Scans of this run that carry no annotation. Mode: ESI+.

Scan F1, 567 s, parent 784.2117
{87.050, 10}
{115.081, 6}
{117.096, 12}
{157.109, 5}
{175.138, 8}
{186.129, 11}
{215.147, 5}
{313.204, 6}
{380.249, 8}
{380.752, 6}
{409.269, 18}
{409.772, 10}
{438.291, 13}
{438.791, 7}
{447.295, 13}
{467.316, 17}
{467.813, 10}
{496.331, 14}
{496.835, 11}
{505.337, 13}
{525.357, 16}
{525.851, 8}
{553.365, 5}
{554.372, 11}
{563.375, 6}
{583.393, 11}
{583.899, 5}
{612.413, 6}
{621.419, 8}
{641.441, 6}
{679.459, 8}
{737.507, 9}
{764.199, 7}
{764.529, 8}
{764.866, 6}
{784.213, 100}

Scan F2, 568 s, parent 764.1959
{87.049, 5}
{115.077, 4}
{117.097, 14}
{157.107, 6}
{157.124, 9}
{175.134, 6}
{186.128, 13}
{215.148, 6}
{244.171, 5}
{313.202, 6}
{331.212, 4}
{351.229, 6}
{371.242, 6}
{380.247, 8}
{389.253, 10}
{409.269, 14}
{438.291, 13}
{438.791, 7}
{447.296, 10}
{467.311, 10}
{467.810, 8}
{496.328, 11}
{496.828, 7}
{505.334, 9}
{525.351, 13}
{525.853, 6}
{554.376, 7}
{563.386, 7}
{583.391, 9}
{583.900, 5}
{612.423, 4}
{621.417, 7}
{679.455, 7}
{737.501, 9}
{738.501, 4}
{764.194, 100}

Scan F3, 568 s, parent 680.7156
{117.094, 13}
{157.129, 6}
{175.137, 8}
{186.126, 6}
{351.226, 9}
{377.244, 9}
{380.751, 6}
{409.272, 19}
{409.766, 10}
{438.290, 21}
{438.794, 11}
{447.297, 9}
{448.305, 7}
{467.309, 9}
{496.340, 11}
{505.332, 6}
{525.352, 11}
{525.855, 12}
{554.369, 23}
{554.877, 8}
{583.398, 9}
{583.894, 12}
{612.417, 8}
{612.918, 7}
{621.416, 8}
{641.428, 6}
{663.195, 12}
{663.460, 8}
{677.208, 6}
{677.410, 34}
{677.712, 35}
{677.965, 26}
{678.213, 22}
{678.352, 7}
{678.417, 19}
{680.721, 100}

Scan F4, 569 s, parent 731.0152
{99.086, 12}
{115.080, 18}
{157.127, 49}
{175.138, 13}
{206.147, 9}
{226.955, 9}
{353.235, 10}
{371.244, 18}
{389.249, 12}
{409.269, 14}
{409.770, 12}
{425.256, 10}
{438.289, 9}
{447.296, 13}
{505.333, 14}
{554.870, 9}
{612.908, 11}
{688.466, 10}
{704.467, 12}
{710.493, 18}
{710.724, 10}
{710.983, 26}
{711.232, 10}
{727.474, 55}
{727.977, 100}
{728.249, 48}
{728.495, 65}
{728.749, 31}
{728.996, 31}
{729.503, 17}

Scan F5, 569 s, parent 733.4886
{81.035, 2}
{87.049, 3}
{99.086, 6}
{115.080, 5}
{117.096, 4}
{157.127, 17}
{173.100, 2}
{175.137, 3}
{206.143, 5}
{215.173, 4}
{226.953, 7}
{331.207, 3}
{353.240, 3}
{371.239, 3}
{391.232, 3}
{409.270, 2}
{433.272, 3}
{447.293, 3}
{465.302, 3}
{467.311, 2}
{496.832, 2}
{525.349, 6}
{600.389, 3}
{612.910, 3}
{642.926, 2}
{679.452, 3}
{689.443, 3}
{710.495, 2}
{717.739, 3}
{721.484, 4}
{722.487, 2}
{730.496, 3}
{731.761, 4}
{733.491, 100}

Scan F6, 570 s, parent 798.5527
{87.047, 3}
{115.081, 3}
{117.096, 9}
{157.127, 5}
{186.129, 4}
{233.177, 4}
{273.188, 4}
{375.240, 5}
{380.247, 4}
{389.249, 3}
{409.268, 5}
{431.289, 7}
{433.288, 4}
{447.293, 5}
{460.300, 3}
{467.309, 7}
{467.812, 4}
{489.325, 5}
{489.826, 3}
{491.316, 3}
{496.330, 4}
{496.836, 5}
{505.334, 4}
{518.850, 3}
{525.359, 7}
{547.365, 5}
{605.407, 4}
{612.414, 5}
{621.419, 4}
{665.450, 4}
{723.484, 4}
{738.501, 3}
{781.528, 4}
{795.538, 9}
{796.552, 5}
{798.553, 100}

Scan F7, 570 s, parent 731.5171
{87.051, 24}
{99.085, 38}
{108.091, 17}
{115.080, 38}
{117.096, 24}
{157.126, 64}
{158.971, 16}
{175.135, 17}
{177.124, 21}
{206.145, 18}
{233.181, 21}
{338.205, 16}
{353.236, 23}
{371.254, 20}
{496.324, 24}
{525.360, 22}
{583.884, 16}
{621.428, 15}
{653.413, 17}
{670.473, 16}
{710.492, 20}
{710.736, 23}
{710.997, 29}
{711.488, 23}
{715.974, 17}
{723.494, 15}
{727.975, 100}
{728.246, 55}
{728.489, 97}
{728.744, 55}
{728.996, 46}
{729.480, 18}

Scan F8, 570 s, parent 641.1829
{87.050, 8}
{133.093, 7}
{273.194, 8}
{351.239, 10}
{395.257, 9}
{409.276, 10}
{447.298, 10}
{496.336, 16}
{525.351, 13}
{533.342, 13}
{554.381, 13}
{617.410, 9}
{637.692, 31}
{637.932, 8}
{638.186, 10}
{638.427, 9}
{639.405, 9}
{641.188, 100}

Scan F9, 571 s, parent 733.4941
{87.049, 5}
{99.086, 5}
{108.090, 4}
{117.098, 5}
{133.089, 3}
{157.127, 13}
{186.128, 5}
{226.954, 5}
{313.200, 3}
{353.234, 3}
{371.244, 4}
{411.284, 3}
{454.277, 4}
{467.308, 4}
{469.307, 3}
{525.344, 3}
{525.851, 3}
{554.373, 5}
{554.882, 4}
{563.375, 3}
{583.396, 4}
{699.987, 3}
{700.221, 3}
{710.482, 3}
{711.490, 4}
{721.484, 3}
{721.738, 4}
{721.990, 3}
{731.506, 3}
{731.790, 4}
{731.829, 4}
{733.492, 100}

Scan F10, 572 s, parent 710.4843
{117.095, 13}
{133.090, 8}
{157.126, 10}
{175.137, 13}
{177.114, 11}
{186.128, 10}
{331.205, 8}
{371.241, 11}
{380.252, 11}
{402.256, 9}
{415.935, 8}
{438.295, 10}
{447.292, 10}
{467.306, 18}
{489.321, 8}
{496.340, 13}
{503.324, 8}
{518.342, 9}
{525.354, 12}
{525.862, 11}
{554.371, 21}
{554.866, 8}
{583.394, 12}
{583.899, 15}
{584.387, 11}
{612.411, 8}
{612.923, 11}
{613.411, 12}
{614.413, 8}
{620.417, 10}
{670.455, 12}
{679.451, 9}
{707.462, 17}
{708.477, 9}
{710.483, 100}

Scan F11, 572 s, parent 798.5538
{115.081, 4}
{117.097, 7}
{157.109, 5}
{175.137, 5}
{215.149, 3}
{233.178, 7}
{373.238, 4}
{375.236, 4}
{380.251, 4}
{389.250, 4}
{409.268, 6}
{431.281, 6}
{433.282, 4}
{438.290, 7}
{447.298, 5}
{460.305, 11}
{467.313, 5}
{467.802, 3}
{489.322, 5}
{491.316, 4}
{496.335, 9}
{505.331, 4}
{518.337, 4}
{525.351, 4}
{547.365, 8}
{547.871, 4}
{549.353, 5}
{554.377, 4}
{621.422, 4}
{679.470, 4}
{723.486, 4}
{737.512, 5}
{781.526, 5}
{795.542, 10}
{796.547, 6}
{798.552, 100}

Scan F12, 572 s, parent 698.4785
{117.095, 55}
{137.110, 43}
{158.966, 58}
{175.136, 50}
{215.146, 49}
{226.954, 74}
{233.178, 61}
{347.199, 46}
{388.750, 39}
{389.238, 48}
{395.767, 39}
{409.273, 48}
{417.258, 60}
{424.271, 60}
{438.292, 41}
{446.283, 39}
{467.310, 51}
{482.322, 47}
{496.331, 46}
{504.331, 50}
{511.338, 55}
{521.326, 37}
{525.345, 51}
{554.370, 46}
{563.372, 52}
{569.367, 46}
{583.381, 56}
{584.396, 35}
{592.390, 40}
{680.456, 40}
{680.727, 84}
{685.470, 36}
{695.468, 100}
{695.977, 53}
{696.221, 66}
{696.449, 50}

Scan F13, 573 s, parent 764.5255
{99.087, 5}
{117.095, 13}
{157.124, 7}
{175.137, 9}
{186.124, 6}
{226.958, 4}
{255.155, 4}
{313.198, 5}
{351.230, 5}
{380.247, 6}
{389.254, 8}
{409.273, 8}
{438.290, 18}
{438.779, 5}
{447.293, 7}
{467.308, 12}
{467.813, 6}
{496.328, 8}
{496.836, 8}
{505.332, 8}
{525.349, 11}
{525.852, 6}
{526.350, 4}
{554.372, 7}
{563.372, 6}
{621.415, 7}
{657.450, 4}
{679.458, 6}
{699.984, 5}
{721.494, 7}
{721.730, 4}
{737.500, 10}
{761.180, 4}
{762.507, 25}
{763.013, 24}
{764.528, 100}

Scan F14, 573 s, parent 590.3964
{158.967, 10}
{184.893, 5}
{216.924, 9}
{226.954, 10}
{322.866, 4}
{563.375, 6}
{587.548, 100}
{588.387, 17}
{588.549, 48}
{588.893, 14}
{590.400, 96}

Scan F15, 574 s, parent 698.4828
{87.050, 61}
{117.096, 98}
{157.123, 34}
{158.969, 32}
{175.136, 82}
{226.954, 50}
{233.177, 48}
{389.247, 44}
{395.253, 42}
{395.768, 30}
{402.260, 29}
{409.267, 34}
{431.286, 37}
{446.284, 61}
{447.285, 31}
{467.312, 66}
{496.336, 43}
{505.336, 45}
{512.333, 30}
{533.350, 36}
{534.352, 38}
{554.372, 39}
{554.868, 29}
{562.373, 33}
{563.368, 35}
{583.401, 32}
{641.447, 36}
{649.436, 38}
{680.468, 36}
{680.725, 46}
{681.446, 35}
{695.481, 100}
{695.734, 36}
{695.896, 32}
{696.469, 54}

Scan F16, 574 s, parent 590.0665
{90.982, 8}
{226.953, 5}
{252.878, 6}
{506.343, 6}
{554.877, 5}
{587.549, 100}
{588.383, 15}
{588.553, 42}
{590.069, 85}

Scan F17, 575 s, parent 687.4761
{99.087, 21}
{117.096, 30}
{157.127, 26}
{175.138, 27}
{186.132, 20}
{330.199, 21}
{373.229, 19}
{380.249, 20}
{389.251, 17}
{409.264, 21}
{438.291, 23}
{447.297, 25}
{467.315, 16}
{482.314, 38}
{496.333, 15}
{505.334, 26}
{525.353, 32}
{526.848, 16}
{584.394, 16}
{606.408, 25}
{612.419, 20}
{674.210, 17}
{674.454, 18}
{684.459, 29}
{684.710, 37}
{684.964, 100}
{685.221, 40}
{685.466, 50}
{685.714, 25}

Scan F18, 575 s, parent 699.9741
{87.050, 7}
{89.066, 8}
{99.084, 7}
{117.094, 11}
{157.127, 9}
{158.968, 8}
{226.954, 18}
{347.211, 8}
{373.238, 7}
{380.246, 8}
{389.254, 9}
{409.268, 10}
{410.267, 9}
{429.286, 7}
{438.292, 20}
{447.296, 9}
{467.314, 10}
{475.306, 10}
{482.316, 8}
{496.338, 15}
{496.837, 10}
{504.324, 10}
{505.340, 10}
{518.846, 7}
{525.356, 7}
{554.380, 12}
{554.870, 10}
{562.875, 7}
{613.395, 8}
{621.416, 9}
{650.419, 7}
{680.713, 7}
{697.438, 9}
{697.800, 7}
{698.455, 48}
{699.973, 100}

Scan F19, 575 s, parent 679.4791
{186.127, 10}
{371.240, 8}
{380.243, 15}
{389.257, 14}
{409.271, 15}
{409.773, 11}
{417.769, 8}
{438.287, 28}
{447.300, 11}
{453.294, 8}
{467.313, 15}
{467.809, 14}
{487.328, 9}
{496.330, 14}
{496.830, 10}
{525.360, 9}
{525.854, 9}
{554.365, 17}
{554.875, 12}
{555.379, 12}
{583.895, 9}
{584.395, 13}
{612.420, 14}
{612.923, 10}
{613.424, 17}
{621.426, 10}
{663.197, 12}
{676.459, 13}
{676.759, 9}
{676.979, 8}
{677.407, 89}
{677.451, 71}
{677.711, 92}
{677.959, 100}

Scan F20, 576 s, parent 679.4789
{115.080, 8}
{117.095, 13}
{351.223, 14}
{371.241, 8}
{380.251, 13}
{389.253, 15}
{409.272, 15}
{409.770, 9}
{435.292, 10}
{438.293, 16}
{438.789, 11}
{447.298, 17}
{467.314, 14}
{496.335, 19}
{496.843, 9}
{505.337, 10}
{525.355, 16}
{554.373, 18}
{554.872, 11}
{583.396, 17}
{583.896, 14}
{612.408, 14}
{612.918, 15}
{613.909, 8}
{621.416, 13}
{641.441, 10}
{662.704, 8}
{662.946, 11}
{663.191, 15}
{675.944, 11}
{676.453, 13}
{677.412, 100}
{677.456, 78}
{677.712, 99}
{677.960, 71}

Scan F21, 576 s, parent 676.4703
{157.126, 9}
{175.136, 9}
{371.245, 10}
{380.250, 16}
{381.243, 8}
{389.251, 21}
{409.271, 17}
{438.285, 15}
{438.791, 14}
{447.294, 19}
{467.310, 21}
{467.805, 9}
{496.332, 15}
{496.838, 13}
{503.329, 9}
{505.342, 9}
{525.356, 15}
{525.851, 8}
{554.373, 16}
{563.378, 9}
{583.396, 24}
{583.905, 8}
{584.394, 9}
{612.421, 9}
{670.460, 9}
{673.457, 49}
{673.712, 74}
{673.959, 100}
{674.206, 49}
{674.462, 48}
{674.711, 17}
{674.939, 8}

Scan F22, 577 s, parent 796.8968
{117.096, 84}
{157.106, 83}
{175.139, 95}
{215.148, 48}
{233.178, 51}
{273.194, 54}
{291.219, 48}
{375.234, 69}
{380.245, 42}
{402.259, 45}
{409.273, 61}
{431.283, 89}
{434.288, 49}
{438.289, 58}
{460.800, 57}
{467.310, 100}
{489.329, 67}
{489.818, 63}
{496.331, 83}
{505.343, 67}
{518.351, 74}
{525.349, 53}
{547.366, 55}
{563.379, 67}
{583.390, 46}
{605.413, 45}
{612.417, 42}
{621.417, 60}
{634.430, 55}
{679.472, 52}
{737.501, 57}
{758.032, 51}
{781.529, 46}
{793.483, 69}
{794.487, 49}
{794.528, 75}

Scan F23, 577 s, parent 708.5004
{87.049, 32}
{117.097, 63}
{175.135, 62}
{186.128, 41}
{226.958, 37}
{380.249, 42}
{409.275, 74}
{431.285, 32}
{438.293, 78}
{438.785, 52}
{447.297, 40}
{455.289, 34}
{467.309, 45}
{496.337, 53}
{505.321, 43}
{525.349, 100}
{525.853, 37}
{540.353, 53}
{554.378, 62}
{554.872, 34}
{563.366, 34}
{583.897, 60}
{584.386, 37}
{612.406, 33}
{612.915, 40}
{621.419, 42}
{642.443, 43}
{679.451, 35}
{688.469, 55}
{688.723, 81}
{688.975, 35}
{705.473, 91}
{705.821, 36}
{706.135, 36}
{706.475, 49}
{706.977, 35}

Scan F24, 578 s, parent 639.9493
{87.050, 33}
{117.095, 20}
{409.267, 23}
{438.287, 18}
{446.287, 18}
{447.298, 15}
{460.811, 26}
{467.311, 16}
{533.861, 15}
{563.367, 21}
{617.405, 26}
{636.927, 64}
{637.183, 100}
{637.445, 65}
{637.688, 81}
{637.927, 41}

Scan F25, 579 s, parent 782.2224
{87.049, 49}
{99.085, 47}
{115.080, 29}
{117.096, 92}
{157.128, 40}
{175.137, 73}
{186.128, 46}
{233.178, 42}
{313.199, 30}
{351.230, 47}
{371.245, 35}
{380.245, 50}
{389.252, 86}
{409.271, 100}
{409.768, 46}
{438.292, 84}
{438.794, 41}
{439.297, 28}
{447.294, 70}
{467.312, 100}
{467.812, 56}
{496.331, 95}
{496.833, 40}
{505.335, 59}
{525.353, 72}
{554.375, 69}
{554.875, 41}
{563.383, 41}
{564.381, 29}
{583.397, 56}
{583.891, 30}
{612.406, 35}
{621.419, 43}
{679.458, 63}
{737.500, 89}
{738.508, 37}

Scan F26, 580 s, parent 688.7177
{87.050, 5}
{117.095, 14}
{175.138, 11}
{351.231, 6}
{363.209, 6}
{373.237, 5}
{389.256, 6}
{391.238, 5}
{419.268, 5}
{431.281, 5}
{438.287, 10}
{444.778, 7}
{447.295, 5}
{454.296, 6}
{460.301, 7}
{467.309, 5}
{482.320, 7}
{490.820, 5}
{496.833, 6}
{504.333, 6}
{525.861, 5}
{548.355, 5}
{563.391, 5}
{569.378, 6}
{583.387, 8}
{583.907, 6}
{620.421, 7}
{657.439, 6}
{665.444, 6}
{679.471, 6}
{686.451, 13}
{688.715, 100}

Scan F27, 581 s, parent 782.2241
{87.049, 44}
{99.086, 27}
{115.080, 42}
{117.096, 92}
{157.109, 36}
{157.127, 45}
{175.137, 55}
{186.130, 39}
{233.177, 42}
{371.242, 45}
{380.251, 58}
{389.254, 70}
{409.270, 100}
{409.772, 31}
{438.290, 91}
{438.791, 58}
{447.297, 76}
{467.312, 96}
{467.811, 39}
{496.329, 83}
{496.833, 53}
{505.335, 60}
{525.353, 82}
{525.855, 42}
{554.372, 47}
{554.875, 36}
{563.377, 42}
{583.397, 50}
{583.899, 33}
{612.417, 28}
{621.417, 51}
{641.434, 31}
{679.462, 72}
{737.502, 88}
{738.500, 40}
{778.542, 30}

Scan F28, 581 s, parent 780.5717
{115.081, 40}
{117.096, 60}
{157.108, 33}
{175.137, 77}
{233.177, 43}
{244.171, 39}
{313.201, 42}
{351.226, 39}
{380.247, 72}
{380.748, 49}
{389.252, 47}
{409.270, 94}
{409.772, 46}
{438.292, 100}
{438.794, 46}
{447.295, 59}
{467.309, 90}
{467.814, 73}
{496.333, 96}
{496.835, 61}
{505.339, 52}
{525.354, 96}
{525.854, 63}
{554.377, 69}
{554.874, 37}
{563.377, 42}
{583.392, 33}
{583.900, 40}
{612.414, 45}
{612.914, 38}
{621.417, 52}
{641.436, 40}
{679.462, 74}
{737.505, 72}
{777.535, 38}
{778.040, 45}

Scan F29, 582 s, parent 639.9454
{87.050, 50}
{117.096, 36}
{157.107, 27}
{322.870, 53}
{362.857, 37}
{389.254, 44}
{390.854, 57}
{409.776, 26}
{424.292, 27}
{438.796, 28}
{447.291, 47}
{467.309, 53}
{496.337, 47}
{636.938, 80}
{637.189, 100}
{637.424, 61}

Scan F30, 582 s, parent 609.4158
{87.051, 6}
{117.097, 6}
{175.139, 5}
{186.131, 4}
{233.180, 4}
{390.248, 4}
{588.888, 4}
{606.410, 5}
{607.419, 5}
{609.416, 100}

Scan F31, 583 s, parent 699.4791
{87.048, 10}
{117.096, 22}
{158.969, 8}
{226.954, 15}
{380.248, 7}
{389.249, 8}
{409.265, 17}
{418.267, 10}
{429.289, 7}
{438.292, 15}
{438.800, 8}
{467.312, 16}
{467.817, 10}
{489.331, 7}
{496.329, 13}
{507.320, 7}
{518.342, 10}
{525.852, 10}
{526.360, 7}
{554.373, 13}
{554.874, 10}
{563.378, 9}
{583.394, 9}
{583.897, 7}
{612.915, 7}
{621.419, 8}
{641.438, 8}
{642.421, 10}
{679.469, 12}
{680.469, 8}
{680.718, 12}
{680.964, 10}
{681.216, 8}
{695.980, 8}
{697.434, 7}
{699.476, 100}

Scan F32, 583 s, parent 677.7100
{99.087, 11}
{115.082, 9}
{117.100, 10}
{186.129, 12}
{233.179, 11}
{313.203, 13}
{377.215, 8}
{380.249, 14}
{388.247, 9}
{389.252, 15}
{409.274, 20}
{409.770, 8}
{435.955, 8}
{438.288, 15}
{438.799, 10}
{447.291, 12}
{467.307, 25}
{467.815, 10}
{496.337, 12}
{525.357, 18}
{547.339, 8}
{554.369, 21}
{554.874, 9}
{555.382, 10}
{583.398, 14}
{583.902, 11}
{612.419, 17}
{612.923, 11}
{641.438, 11}
{674.223, 21}
{674.464, 15}
{675.447, 27}
{675.957, 15}
{677.710, 100}

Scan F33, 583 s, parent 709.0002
{117.095, 67}
{157.106, 33}
{175.135, 53}
{313.205, 31}
{351.231, 42}
{380.249, 51}
{381.241, 41}
{389.251, 36}
{409.271, 47}
{429.285, 35}
{438.283, 39}
{438.794, 39}
{447.295, 40}
{467.311, 61}
{468.304, 40}
{496.330, 50}
{496.840, 38}
{497.822, 32}
{505.340, 38}
{556.356, 34}
{583.388, 31}
{583.899, 39}
{641.442, 31}
{679.463, 44}
{680.467, 31}
{688.469, 33}
{688.725, 37}
{688.967, 65}
{705.472, 39}
{705.796, 40}
{705.976, 55}
{706.152, 54}
{706.229, 43}
{706.477, 60}
{706.743, 37}
{707.478, 100}

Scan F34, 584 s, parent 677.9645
{117.096, 11}
{157.108, 9}
{175.137, 16}
{186.127, 12}
{233.180, 14}
{351.227, 12}
{380.249, 16}
{389.251, 18}
{409.274, 23}
{409.773, 15}
{424.272, 9}
{438.289, 27}
{447.295, 22}
{453.300, 9}
{467.309, 20}
{467.815, 12}
{496.331, 21}
{496.834, 15}
{505.329, 15}
{518.347, 11}
{525.356, 25}
{545.370, 10}
{554.373, 17}
{583.396, 16}
{583.895, 12}
{612.415, 18}
{641.436, 17}
{674.455, 13}
{675.445, 13}
{675.956, 24}
{677.962, 100}

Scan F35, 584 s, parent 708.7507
{99.086, 37}
{117.097, 67}
{157.127, 50}
{175.138, 46}
{186.129, 32}
{233.177, 32}
{371.242, 37}
{389.250, 39}
{409.269, 43}
{415.950, 33}
{438.291, 43}
{438.789, 36}
{467.313, 49}
{467.816, 29}
{496.330, 29}
{496.836, 42}
{525.352, 38}
{526.350, 47}
{554.373, 72}
{554.882, 44}
{563.386, 28}
{583.402, 56}
{583.896, 47}
{612.413, 48}
{612.920, 33}
{641.432, 34}
{679.461, 54}
{688.716, 100}
{688.970, 44}
{689.458, 33}
{705.472, 40}
{705.800, 45}
{705.989, 35}
{706.243, 29}
{706.487, 78}
{706.957, 31}

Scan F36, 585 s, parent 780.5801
{99.087, 33}
{117.095, 60}
{157.108, 27}
{157.126, 25}
{175.137, 48}
{186.129, 39}
{233.179, 43}
{313.203, 24}
{331.213, 28}
{351.225, 30}
{380.249, 68}
{389.253, 47}
{409.269, 83}
{409.772, 53}
{438.292, 100}
{438.790, 58}
{447.296, 57}
{467.310, 83}
{467.815, 57}
{468.319, 26}
{496.336, 86}
{496.834, 65}
{497.337, 22}
{505.338, 52}
{525.350, 72}
{525.849, 44}
{554.378, 65}
{554.876, 29}
{563.379, 40}
{583.399, 55}
{583.902, 36}
{612.414, 36}
{621.419, 29}
{679.460, 46}
{737.505, 75}
{778.040, 22}

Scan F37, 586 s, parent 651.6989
{117.097, 15}
{158.970, 9}
{175.137, 8}
{226.958, 7}
{233.178, 6}
{351.236, 5}
{371.246, 5}
{380.249, 11}
{389.247, 7}
{409.268, 16}
{415.934, 5}
{438.295, 15}
{438.797, 6}
{447.306, 8}
{467.318, 12}
{487.322, 5}
{496.331, 13}
{505.337, 9}
{525.350, 11}
{525.851, 8}
{554.368, 10}
{554.873, 6}
{563.372, 7}
{583.395, 12}
{584.395, 7}
{612.416, 9}
{621.420, 6}
{648.180, 5}
{648.431, 12}
{649.437, 13}
{651.700, 100}

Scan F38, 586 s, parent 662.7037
{117.094, 9}
{175.137, 7}
{226.957, 18}
{373.236, 6}
{380.247, 8}
{409.266, 8}
{431.283, 8}
{433.273, 6}
{438.292, 11}
{439.270, 8}
{447.297, 7}
{459.301, 6}
{460.306, 11}
{461.303, 6}
{467.313, 8}
{468.318, 7}
{489.338, 7}
{496.343, 6}
{518.340, 7}
{518.851, 6}
{525.352, 11}
{547.372, 6}
{554.370, 6}
{569.375, 9}
{583.397, 7}
{583.888, 11}
{612.417, 6}
{621.410, 7}
{634.428, 7}
{659.097, 7}
{662.701, 100}

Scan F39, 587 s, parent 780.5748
{99.087, 20}
{117.095, 54}
{157.108, 23}
{157.125, 32}
{175.138, 51}
{186.128, 35}
{233.178, 42}
{244.168, 25}
{313.201, 24}
{331.213, 22}
{351.227, 21}
{371.244, 22}
{380.246, 38}
{389.252, 30}
{409.271, 75}
{409.770, 24}
{438.291, 100}
{438.793, 27}
{447.292, 50}
{467.311, 71}
{467.814, 59}
{496.334, 76}
{496.835, 34}
{505.340, 38}
{525.352, 60}
{525.853, 38}
{554.374, 49}
{554.880, 28}
{563.378, 41}
{583.394, 42}
{583.898, 23}
{612.421, 27}
{621.420, 41}
{679.457, 38}
{737.503, 50}
{738.508, 19}

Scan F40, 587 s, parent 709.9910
{108.091, 10}
{115.080, 10}
{117.094, 32}
{175.137, 19}
{215.148, 9}
{226.953, 10}
{380.254, 12}
{389.248, 13}
{396.930, 12}
{409.265, 27}
{409.766, 12}
{416.271, 13}
{424.781, 10}
{431.287, 10}
{438.287, 20}
{438.791, 11}
{467.310, 26}
{467.813, 16}
{468.305, 16}
{489.324, 13}
{496.331, 28}
{497.325, 11}
{505.331, 12}
{525.358, 19}
{554.372, 17}
{554.875, 11}
{583.393, 17}
{584.383, 11}
{612.918, 15}
{621.420, 14}
{642.435, 13}
{670.450, 10}
{679.454, 14}
{706.468, 13}
{707.470, 22}
{709.991, 100}

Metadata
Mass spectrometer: impact
Run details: method: LC-MS C18 positive ESI, maXis Impact; run type: blank
